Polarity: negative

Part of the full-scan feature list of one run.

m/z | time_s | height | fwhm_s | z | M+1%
372.711 | 945 | 1.3e1 | 7 | - | -
477.197 | 946 | 1.1e1 | 5 | - | -
310.752 | 946 | 1.6e1 | 6 | - | -
374.715 | 947 | 1.1e1 | 3 | - | -
713.153 | 947 | 2.1e1 | 3 | - | -
210.832 | 947 | 1.6e1 | 5 | - | -
1001.275 | 948 | 1.2e1 | 6 | - | -
118.926 | 948 | 2.5e1 | 3 | - | -
476.176 | 948 | 1.4e1 | 4 | - | -
708.469 | 948 | 1.3e1 | 3 | - | -
613.398 | 949 | 3.1e1 | 7 | - | -
357.161 | 949 | 3.0e1 | 8 | - | -
255.229 | 949 | 1.7e1 | 4 | - | -
471.351 | 949 | 7.8e0 | 5 | - | -
144.925 | 949 | 3.6e1 | 3 | - | -
356.157 | 949 | 2.2e1 | 6 | - | -
407.259 | 949 | 1.6e1 | 10 | - | -
208.822 | 949 | 1.3e1 | 4 | - | -
299.778 | 949 | 1.1e1 | 3 | - | -
457.306 | 949 | 1.1e1 | 4 | - | -
927.232 | 950 | 9.4e0 | 6 | - | -
136.894 | 950 | 3.3e1 | 6 | - | -
325.180 | 950 | 3.3e1 | 12 | - | -
705.442 | 950 | 1.6e1 | 7 | - | -
210.820 | 950 | 1.3e1 | 5 | - | -
359.155 | 950 | 1.2e1 | 7 | - | -
713.170 | 951 | 2.6e1 | 6 | - | -
409.270 | 951 | 2.2e1 | 4 | - | -
926.219 | 952 | 1.3e1 | 3 | - | -
691.514 | 952 | 1.7e1 | 3 | - | -
118.929 | 953 | 2.4e1 | 6 | - | -
707.463 | 953 | 1.9e1 | 8 | - | -
406.271 | 953 | 2.9e1 | 10 | - | -
308.747 | 953 | 2.0e1 | 4 | - | -
201.857 | 954 | 3.3e1 | 6 | - | -
274.788 | 954 | 1.8e1 | 7 | - | -
741.476 | 954 | 1.8e1 | 6 | - | -
136.890 | 955 | 3.5e1 | 4 | - | -
197.802 | 955 | 1.8e1 | 4 | - | -
126.929 | 955 | 1.1e1 | 4 | - | -
184.861 | 956 | 3.4e1 | 2 | - | -
494.105 | 956 | 1.1e1 | 4 | - | -
569.361 | 956 | 1.1e1 | 5 | - | -
466.354 | 956 | 7.3e0 | 3 | - | -
481.325 | 957 | 1.8e1 | 2 | - | -
118.905 | 957 | 1.1e1 | 5 | - | -
263.160 | 957 | 1.5e1 | 5 | - | -
406.265 | 958 | 3.0e1 | 4 | - | -
118.934 | 958 | 1.4e1 | 3 | - | -
468.315 | 958 | 3.5e1 | 4 | 1 | 50
293.175 | 958 | 2.9e1 | 5 | - | -
183.862 | 958 | 1.3e1 | 7 | - | -
197.858 | 959 | 1.6e1 | 6 | - | -
789.200 | 960 | 1.2e1 | 5 | - | -
276.788 | 960 | 1.1e1 | 4 | - | -
713.178 | 960 | 3.1e1 | 5 | - | -
325.186 | 960 | 2.7e1 | 5 | - | -
683.500 | 960 | 2.5e1 | 3 | - | -
162.839 | 960 | 1.8e1 | 9 | - | -
195.809 | 960 | 1.4e1 | 5 | - | -
132.925 | 960 | 1.0e1 | 4 | - | -
118.898 | 960 | 9.1e0 | 4 | - | -
222.841 | 960 | 7.1e0 | 4 | - | -
118.926 | 961 | 2.1e1 | 4 | - | -
169.880 | 961 | 8.4e0 | 5 | - | -
263.167 | 961 | 2.3e1 | 11 | - | -
925.227 | 962 | 2.9e1 | 16 | - | -
816.490 | 963 | 1.6e1 | 5 | - | -
407.265 | 963 | 1.3e1 | 9 | - | -
485.285 | 964 | 2.4e1 | 3 | - | -
274.777 | 964 | 9.4e0 | 4 | - | -
494.104 | 964 | 1.0e1 | 3 | - | -
241.795 | 964 | 9.1e0 | 6 | - | -
387.697 | 965 | 8.8e0 | 8 | - | -
160.842 | 966 | 1.9e1 | 6 | - | -
468.309 | 966 | 1.4e1 | 4 | - | -
569.384 | 967 | 1.3e1 | 4 | - | -
118.931 | 967 | 1.5e1 | 6 | - | -
182.869 | 967 | 6.4e0 | 8 | - | -
700.510 | 968 | 8.5e0 | 4 | - | -
154.944 | 968 | 6.1e0 | 5 | - | -
144.926 | 968 | 3.0e1 | 5 | - | -
310.736 | 968 | 1.5e1 | 7 | - | -
406.266 | 969 | 3.1e1 | 9 | - | -
467.322 | 969 | 3.0e1 | 9 | - | -
162.835 | 969 | 1.8e1 | 6 | - | -
299.758 | 969 | 7.4e0 | 4 | - | -
713.164 | 970 | 2.9e1 | 7 | 1 | 49
197.808 | 970 | 2.6e1 | 11 | - | -
433.332 | 970 | 2.0e1 | 6 | - | -
926.244 | 970 | 1.8e1 | 4 | - | -
468.317 | 970 | 1.1e1 | 6 | - | -
217.866 | 970 | 9.1e0 | 6 | - | -
473.279 | 970 | 7.7e0 | 4 | - | -
201.857 | 971 | 3.3e1 | 8 | - | -
816.489 | 971 | 1.8e1 | 3 | - | -
160.845 | 971 | 1.7e1 | 5 | - | -
153.871 | 971 | 1.0e1 | 4 | - | -
915.446 | 971 | 9.0e0 | 3 | - | -
182.983 | 971 | 6.5e0 | 6 | - | -
